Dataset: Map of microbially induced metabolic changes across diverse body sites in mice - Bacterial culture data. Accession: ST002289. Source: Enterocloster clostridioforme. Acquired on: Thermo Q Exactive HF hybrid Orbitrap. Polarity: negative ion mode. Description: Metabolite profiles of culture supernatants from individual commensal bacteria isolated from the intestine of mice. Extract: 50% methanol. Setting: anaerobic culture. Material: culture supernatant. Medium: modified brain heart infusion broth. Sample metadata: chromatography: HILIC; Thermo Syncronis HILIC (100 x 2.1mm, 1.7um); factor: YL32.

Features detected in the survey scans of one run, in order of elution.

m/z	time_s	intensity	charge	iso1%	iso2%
100.914	544	2.3e4	-	-	-
102.932	545	9.2e4	1	2	-
83.930	545	1.3e4	-	-	-
117.924	546	2.3e4	-	-	-
146.927	546	1.7e4	-	-	-
100.926	547	5.5e4	-	-	-
101.941	548	2.5e4	-	-	-
146.921	549	5.8e4	-	-	-
97.931	549	3.2e4	-	-	-
100.952	549	2.4e4	-	-	-
144.066	549	1.9e4	-	-	-
101.924	549	1.5e4	-	-	-
98.972	549	1.0e4	-	-	-
100.926	550	6.7e4	1	7	-
183.933	550	6.2e4	-	-	-
100.914	550	2.3e4	-	-	-
115.897	550	2.0e4	-	-	-
119.924	550	1.4e4	-	-	-
174.925	550	1.2e4	-	-	-
116.035	550	3.0e4	-	-	-
101.941	551	2.9e4	-	-	-
100.926	553	6.2e4	-	-	-
97.931	553	2.9e4	-	-	-
75.008	553	1.9e4	-	-	-
119.034	556	2.4e4	-	-	-
119.924	556	1.5e4	-	-	-
116.035	556	3.1e4	-	-	-
145.926	557	1.9e4	-	-	-
158.900	557	1.3e4	-	-	-
286.094	557	1.2e4	-	-	-
101.941	560	2.7e4	-	-	-
100.952	560	2.0e4	-	-	-
115.943	560	1.9e4	1	11	-
102.019	561	1.5e4	-	-	-
100.926	562	6.7e4	-	-	-
100.914	562	2.2e4	-	-	-
158.900	563	1.2e4	-	-	-
155.873	563	1.1e4	-	-	-
100.926	564	5.5e4	-	-	-
61.988	565	1.3e4	-	-	-
144.955	565	1.1e4	-	-	-
100.952	565	2.1e4	-	-	-
100.926	566	5.8e4	-	-	-
100.914	566	2.1e4	-	-	-
136.892	568	1.5e4	-	-	-
128.928	572	3.6e4	-	-	-
101.941	572	3.2e4	-	-	-
100.914	572	1.6e4	-	-	-
96.969	574	5.7e4	-	-	-
171.946	574	5.7e4	-	-	-
100.926	574	4.8e4	-	-	-
97.931	574	2.6e4	-	-	-
146.927	574	1.9e4	-	-	-
117.055	574	1.1e4	-	-	-
100.926	575	5.6e4	-	-	-
100.926	575	5.0e4	-	-	-
115.943	575	1.7e4	-	-	-
119.924	575	1.2e4	-	-	-
189.920	576	2.6e4	-	-	-
101.941	576	2.5e4	-	-	-
192.928	577	4.1e4	-	-	-
224.802	577	2.0e4	-	-	-
115.897	577	1.7e4	-	-	-
100.926	578	5.6e4	-	-	-
129.936	581	3.1e4	-	-	-
145.931	581	2.1e4	-	-	-
83.930	582	1.1e4	-	-	-
96.969	583	4.5e4	-	-	-
119.924	583	1.2e4	-	-	-
116.035	584	3.4e4	-	-	-
145.931	584	2.2e4	-	-	-
142.050	584	1.9e4	-	-	-
174.925	584	1.2e4	-	-	-
100.926	584	4.7e4	-	-	-
101.941	585	2.5e4	-	-	-
100.952	586	1.5e4	-	-	-
101.941	588	2.3e4	-	-	-
352.852	588	1.1e4	-	-	-
100.926	589	4.7e4	-	-	-
328.808	589	3.0e4	-	-	-
146.927	589	1.6e4	-	-	-
134.865	589	1.2e4	-	-	-
142.050	590	2.2e4	-	-	-
116.035	591	3.4e4	-	-	-
97.931	591	2.4e4	-	-	-
145.930	591	1.4e4	-	-	-
100.926	596	4.1e4	-	-	-
101.941	596	2.1e4	-	-	-
117.919	597	5.3e4	-	-	-
96.969	597	3.1e4	-	-	-
312.835	600	3.7e4	-	-	-
100.926	604	3.7e4	-	-	-
331.106	605	1.4e4	-	-	-
116.035	606	3.1e4	-	-	-
145.931	606	1.3e4	-	-	-
101.941	607	1.7e4	-	-	-
117.919	609	4.7e4	-	-	-
97.931	609	1.5e4	-	-	-
155.865	610	2.3e4	-	-	-
121.904	610	1.5e4	-	-	-
100.914	610	1.3e4	-	-	-
116.035	611	3.4e4	-	-	-
100.926	611	3.3e4	-	-	-
100.926	612	3.8e4	-	-	-
97.931	615	1.5e4	-	-	-
117.919	619	4.0e4	-	-	-
205.839	619	8.3e4	1	3	-
145.931	619	1.2e4	-	-	-
146.927	619	1.0e4	-	-	-
100.926	622	3.1e4	-	-	-
101.941	622	1.5e4	-	-	-
215.867	622	7.0e4	-	-	-
217.864	622	4.4e4	-	-	-
116.035	623	2.7e4	-	-	-
146.927	625	1.1e4	-	-	-
163.846	625	1.1e4	-	-	-
331.107	626	1.1e4	-	-	-
127.870	627	1.5e4	-	-	-
225.896	628	2.7e4	-	-	-
96.969	628	1.9e4	-	-	-
100.926	628	2.3e4	-	-	-
207.836	629	7.6e4	-	-	-
125.873	629	2.4e4	-	-	-
209.833	634	2.4e4	-	-	-
100.926	636	2.5e4	-	-	-
225.896	638	2.6e4	-	-	-
257.818	639	1.0e4	-	-	-
116.035	641	2.6e4	-	-	-
100.925	642	1.9e4	-	-	-
117.919	643	2.9e4	-	-	-
114.934	644	1.2e4	-	-	-
117.928	647	2.6e4	-	-	-
96.969	647	1.4e4	-	-	-
100.926	648	2.0e4	-	-	-
116.035	650	2.3e4	-	-	-
100.926	650	2.2e4	-	-	-
100.926	653	2.2e4	-	-	-
257.818	653	1.5e4	-	-	-
197.807	654	5.1e4	1	3	45
195.810	654	3.9e4	1	4	-
114.934	654	1.4e4	-	-	-
100.926	659	1.6e4	-	-	-
101.941	660	9.8e3	-	-	-
144.066	661	1.4e4	-	-	-
116.035	664	2.3e4	-	-	-
114.934	665	1.3e4	-	-	-
100.926	666	1.6e4	-	-	-
117.928	667	2.7e4	-	-	-
116.035	669	2.3e4	-	-	-
100.926	670	1.9e4	1	7	-
96.969	671	1.1e4	-	-	-
114.934	675	1.1e4	-	-	-
101.941	675	1.0e4	-	-	-
117.919	681	2.5e4	-	-	-
116.035	681	2.4e4	-	-	-
114.934	681	1.3e4	-	-	-
117.928	682	2.6e4	-	-	-
98.939	684	5.8e4	-	-	-
117.919	687	2.8e4	-	-	-
147.921	688	1.1e4	-	-	-
116.035	689	2.0e4	1	6	-
101.941	690	9.9e3	-	-	-
142.050	694	1.0e4	-	-	-
117.055	694	9.9e3	-	-	-
142.928	697	4.2e4	-	-	-
331.106	697	1.1e4	-	-	-
116.035	697	2.1e4	-	-	-
100.926	697	1.8e4	-	-	-
114.934	697	1.2e4	-	-	-
100.926	703	1.6e4	-	-	-
117.919	703	3.0e4	-	-	-
192.928	704	4.1e4	-	-	-
101.941	704	9.8e3	-	-	-
100.926	705	1.8e4	-	-	-
100.926	707	1.3e4	-	-	-
118.924	708	3.7e4	-	-	-
116.035	708	2.3e4	-	-	-
331.106	710	1.1e4	-	-	-
75.008	713	1.2e4	-	-	-
116.035	714	2.2e4	-	-	-
100.926	714	1.8e4	-	-	-
